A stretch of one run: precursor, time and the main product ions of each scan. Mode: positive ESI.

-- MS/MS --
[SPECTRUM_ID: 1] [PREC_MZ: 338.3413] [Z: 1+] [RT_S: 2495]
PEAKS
[56.9921,100]
[213.1351,45]
[97.0550,44]
[210.0390,44]
[326.2590,41]
[226.9510,40]
[111.0541,40]
[249.2120,37]
[83.0820,37]
[165.0441,27]
[276.7881,26]
[284.1190,25]
[209.1661,25]
[95.1171,25]

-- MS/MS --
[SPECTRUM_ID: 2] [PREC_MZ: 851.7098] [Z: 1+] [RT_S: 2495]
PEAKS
[184.0721,100]
[311.0421,28]
[577.4791,22]
[563.3750,13]
[817.5651,11]
[297.0540,9]
[565.4180,9]
[667.5861,8]
[86.0780,8]
[579.5860,7]
[576.5201,7]
[550.6290,6]
[312.9051,6]
[791.5710,5]

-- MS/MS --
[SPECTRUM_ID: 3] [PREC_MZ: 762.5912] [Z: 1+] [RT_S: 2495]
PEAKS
[184.0641,100]
[185.0891,24]
[186.0040,10]
[86.0751,5]

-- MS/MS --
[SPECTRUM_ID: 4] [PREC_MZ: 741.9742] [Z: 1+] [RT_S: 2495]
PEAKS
[536.9321,100]
[618.9301,90]
[509.6630,60]
[452.8740,52]
[495.1290,28]
[510.0251,28]
[467.8200,27]
[523.8420,24]
[354.8240,23]
[425.6901,21]
[184.1101,20]
[410.9470,19]
[494.7350,15]
[397.7851,15]

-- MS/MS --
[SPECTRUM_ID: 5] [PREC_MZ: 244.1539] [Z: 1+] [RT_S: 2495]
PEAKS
[83.0701,100]
[54.9291,82]
[73.0220,24]
[159.9630,15]
[216.0070,11]
[111.9550,9]
[157.9371,7]
[57.0230,5]
[129.8930,5]
[141.9811,5]
[188.0760,4]
[141.0680,4]
[226.2220,4]
[169.9870,4]

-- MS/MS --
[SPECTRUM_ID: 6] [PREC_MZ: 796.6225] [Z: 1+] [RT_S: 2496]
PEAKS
[184.1160,100]
[524.5670,17]
[185.0350,13]
[538.3860,13]
[523.4871,10]
[552.5060,8]
[124.9220,5]
[537.4880,4]
[538.8260,4]
[86.0820,3]

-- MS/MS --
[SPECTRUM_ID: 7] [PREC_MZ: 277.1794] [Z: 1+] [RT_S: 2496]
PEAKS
[56.9590,100]
[236.2670,96]
[222.1200,71]
[59.9190,56]
[57.8900,30]
[162.0321,28]
[175.9481,27]
[205.0020,24]
[217.8930,23]
[203.9751,23]
[260.1840,22]
[190.2181,22]
[132.8970,21]
[159.1120,20]

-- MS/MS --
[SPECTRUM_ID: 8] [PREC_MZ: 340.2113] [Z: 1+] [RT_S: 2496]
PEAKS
[56.9770,100]
[213.1801,78]
[249.1520,64]
[100.0891,62]
[165.0250,55]
[227.0690,46]
[283.1160,42]
[210.1881,39]
[284.2061,38]
[83.0270,37]
[87.9920,31]
[267.1430,29]
[133.0921,27]
[70.9751,26]

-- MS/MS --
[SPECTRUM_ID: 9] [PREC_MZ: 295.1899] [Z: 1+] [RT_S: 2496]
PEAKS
[226.0130,100]
[225.0260,59]
[91.0150,25]
[72.9891,23]
[87.0361,14]
[227.9730,14]
[74.0031,12]
[56.9971,12]
[92.0531,11]
[227.1070,9]
[59.0080,8]
[222.1060,5]
[57.9021,4]

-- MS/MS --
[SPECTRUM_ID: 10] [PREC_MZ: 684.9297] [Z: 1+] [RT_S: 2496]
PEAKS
[430.0721,100]
[360.0981,79]
[359.0270,76]
[355.9440,53]
[224.9381,37]
[90.9980,34]
[621.0331,31]
[429.0400,31]
[359.6951,26]
[226.0510,21]
[222.0081,20]
[239.2560,19]
[354.7551,17]
[148.9591,16]

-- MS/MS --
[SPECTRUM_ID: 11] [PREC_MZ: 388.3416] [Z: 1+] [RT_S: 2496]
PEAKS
[128.9940,100]
[146.9680,55]
[111.0431,53]
[101.0080,20]
[70.9750,16]
[56.9770,12]
[354.9450,12]
[284.9760,12]
[227.0931,10]
[228.1560,10]
[91.0620,10]
[225.0480,8]
[355.3630,7]
[72.9221,6]

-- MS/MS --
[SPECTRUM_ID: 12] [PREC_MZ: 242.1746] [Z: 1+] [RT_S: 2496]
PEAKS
[199.9900,100]
[56.9710,85]
[186.0511,68]
[158.0200,48]
[88.0101,34]
[168.9740,31]
[95.0801,29]
[140.0170,28]
[85.0690,28]
[224.0261,28]
[197.0510,26]
[71.0370,25]
[179.2051,25]
[111.0111,25]

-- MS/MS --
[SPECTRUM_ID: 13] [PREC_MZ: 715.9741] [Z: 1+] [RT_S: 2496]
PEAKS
[428.9080,100]
[470.8181,96]
[512.8020,96]
[386.7870,81]
[580.9691,79]
[516.8970,69]
[565.8270,62]
[358.7370,59]
[443.6530,55]
[400.7630,53]
[608.0071,53]
[513.1920,50]
[523.7410,42]
[495.8080,42]

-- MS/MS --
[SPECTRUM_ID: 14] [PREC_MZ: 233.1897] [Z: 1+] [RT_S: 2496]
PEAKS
[56.9351,100]
[177.0980,66]
[215.0811,54]
[107.1010,46]
[173.0330,45]
[58.9410,40]
[162.9560,38]
[191.1000,38]
[205.1461,36]
[81.0651,35]
[69.0141,34]
[134.9710,33]
[95.0950,33]
[121.0150,30]

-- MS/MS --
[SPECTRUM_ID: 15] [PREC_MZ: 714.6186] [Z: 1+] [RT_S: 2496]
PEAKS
[511.9011,100]
[469.8860,68]
[427.8900,52]
[385.7320,41]
[592.9191,39]
[580.1511,38]
[369.3290,35]
[606.9661,34]
[543.8600,32]
[515.8960,31]
[384.7300,28]
[484.9731,25]
[579.7940,24]
[426.8760,24]

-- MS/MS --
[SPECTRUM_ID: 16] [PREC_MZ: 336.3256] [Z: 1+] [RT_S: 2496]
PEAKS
[123.0510,100]
[97.1270,91]
[56.9821,70]
[109.1370,53]
[81.0330,46]
[71.0980,42]
[121.0061,39]
[68.9590,35]
[150.9920,35]
[59.9820,32]
[209.2541,30]
[149.9050,30]
[277.1611,29]
[148.9270,29]

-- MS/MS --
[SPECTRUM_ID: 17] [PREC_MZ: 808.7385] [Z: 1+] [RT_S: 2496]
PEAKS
[184.0750,100]
[625.4971,13]
[146.9151,7]
[749.4910,7]
[86.0360,6]
[535.4561,5]
[537.5530,5]
[549.4970,5]
[185.0030,4]
[603.6301,3]

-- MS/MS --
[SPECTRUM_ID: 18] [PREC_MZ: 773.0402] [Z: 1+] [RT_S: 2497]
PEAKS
[507.8630,100]
[225.0180,91]
[238.9750,82]
[221.1631,60]
[602.9320,52]
[713.0800,51]
[540.1141,50]
[184.0730,48]
[511.8070,42]
[381.9360,41]
[465.7340,37]
[466.0771,36]
[167.0440,33]
[222.1441,33]

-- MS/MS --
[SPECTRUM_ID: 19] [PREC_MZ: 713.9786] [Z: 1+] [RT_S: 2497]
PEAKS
[508.9450,100]
[382.6501,82]
[424.8271,64]
[577.0090,51]
[466.6920,32]
[603.9871,30]
[512.8950,29]
[540.9611,27]
[439.8340,26]
[467.0550,25]
[354.9680,23]
[562.8670,19]
[481.9110,17]
[398.9860,16]

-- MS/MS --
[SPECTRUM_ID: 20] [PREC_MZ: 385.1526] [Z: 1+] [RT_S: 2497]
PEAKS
[227.0590,100]
[225.0730,96]
[358.8230,68]
[241.0350,67]
[239.1420,40]
[223.0520,38]
[301.1700,38]
[167.0601,33]
[298.8961,30]
[226.0130,30]
[298.2000,27]
[91.0161,21]
[73.0350,20]
[221.1400,20]

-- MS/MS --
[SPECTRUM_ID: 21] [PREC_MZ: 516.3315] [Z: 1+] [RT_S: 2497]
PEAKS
[102.1151,100]
[119.1301,31]
[355.2940,28]
[415.2440,7]
[327.4070,5]
[126.9500,4]
[88.1110,3]
[135.0710,3]
[327.0960,3]

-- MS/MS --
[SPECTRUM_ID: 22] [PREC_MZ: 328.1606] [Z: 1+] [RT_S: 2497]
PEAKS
[239.0401,100]
[221.1020,76]
[224.9420,19]
[98.9290,17]
[233.8980,10]
[153.0481,9]
[88.0490,8]
[73.0261,7]
[244.0670,6]
[91.0500,6]
[56.9360,6]
[226.2770,5]
[310.2490,5]
[70.9790,5]

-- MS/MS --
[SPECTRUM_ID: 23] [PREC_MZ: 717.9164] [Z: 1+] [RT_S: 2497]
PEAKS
[184.0110,100]
[513.7980,63]
[429.6800,49]
[581.9821,41]
[566.8331,40]
[387.7471,36]
[471.7010,32]
[524.8680,29]
[485.8130,28]
[428.9620,26]
[443.6990,25]
[517.8340,25]
[609.0001,24]
[497.0210,23]

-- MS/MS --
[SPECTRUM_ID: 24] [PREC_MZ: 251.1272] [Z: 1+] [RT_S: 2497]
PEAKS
[59.0211,100]
[148.9980,25]
[98.9470,22]
[56.9471,11]
[95.0591,10]
[153.0380,8]
[195.1100,8]
[232.9680,8]
[120.0710,6]
[163.0210,5]
[104.9861,5]
[209.1750,4]
[68.9850,4]
[109.0781,4]

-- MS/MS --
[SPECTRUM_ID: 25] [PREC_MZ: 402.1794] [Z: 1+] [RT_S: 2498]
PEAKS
[99.0030,100]
[226.0600,71]
[240.1040,49]
[225.0130,46]
[296.1150,43]
[222.1520,35]
[100.0530,33]
[221.0380,25]
[239.0490,24]
[314.1120,19]
[300.1130,18]
[148.9520,16]
[171.1080,16]
[226.9500,13]

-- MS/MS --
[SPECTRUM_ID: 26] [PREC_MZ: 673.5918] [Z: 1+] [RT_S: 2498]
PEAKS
[369.3371,100]
[95.0371,98]
[81.0640,94]
[549.8621,92]
[522.8411,74]
[184.0040,68]
[120.8911,67]
[233.2730,67]
[108.9970,63]
[175.0300,57]
[439.1910,55]
[147.0930,50]
[145.1000,44]
[371.3621,43]

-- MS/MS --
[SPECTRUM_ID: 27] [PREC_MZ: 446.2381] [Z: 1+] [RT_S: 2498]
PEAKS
[98.9700,100]
[359.9750,71]
[204.1300,44]
[203.0271,41]
[359.0520,36]
[73.0051,25]
[205.1040,21]
[91.0010,20]
[342.0680,17]
[148.9751,14]
[167.0660,14]
[185.0000,12]
[186.0230,11]
[225.0590,9]

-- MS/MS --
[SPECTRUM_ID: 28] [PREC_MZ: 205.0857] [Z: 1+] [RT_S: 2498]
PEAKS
[150.0410,100]
[178.1141,85]
[122.0620,62]
[148.9291,49]
[88.0271,45]
[191.0061,41]
[108.0121,38]
[146.0671,37]
[56.9110,36]
[133.0220,36]
[159.8560,31]
[125.0081,31]
[54.9090,28]
[131.8230,26]

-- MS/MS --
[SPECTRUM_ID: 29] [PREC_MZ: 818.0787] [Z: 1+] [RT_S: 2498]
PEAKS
[183.9620,100]
[484.7261,34]
[185.1720,29]
[510.7300,27]
[553.1560,25]
[426.7740,25]
[758.4290,21]
[358.9830,18]
[526.8801,18]
[584.9510,18]
[537.8160,18]
[552.7891,17]
[401.0540,16]
[716.0000,14]

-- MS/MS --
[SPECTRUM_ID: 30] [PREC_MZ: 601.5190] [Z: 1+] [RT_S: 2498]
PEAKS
[95.0531,100]
[80.9840,93]
[121.0400,57]
[66.9500,55]
[83.0670,50]
[109.0731,49]
[313.2990,43]
[93.1240,42]
[135.0831,41]
[123.1250,41]
[97.1060,40]
[69.0400,39]
[265.2430,37]
[107.1261,30]

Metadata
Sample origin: Homo sapiens
Instrument: Orbitrap Eclipse
Study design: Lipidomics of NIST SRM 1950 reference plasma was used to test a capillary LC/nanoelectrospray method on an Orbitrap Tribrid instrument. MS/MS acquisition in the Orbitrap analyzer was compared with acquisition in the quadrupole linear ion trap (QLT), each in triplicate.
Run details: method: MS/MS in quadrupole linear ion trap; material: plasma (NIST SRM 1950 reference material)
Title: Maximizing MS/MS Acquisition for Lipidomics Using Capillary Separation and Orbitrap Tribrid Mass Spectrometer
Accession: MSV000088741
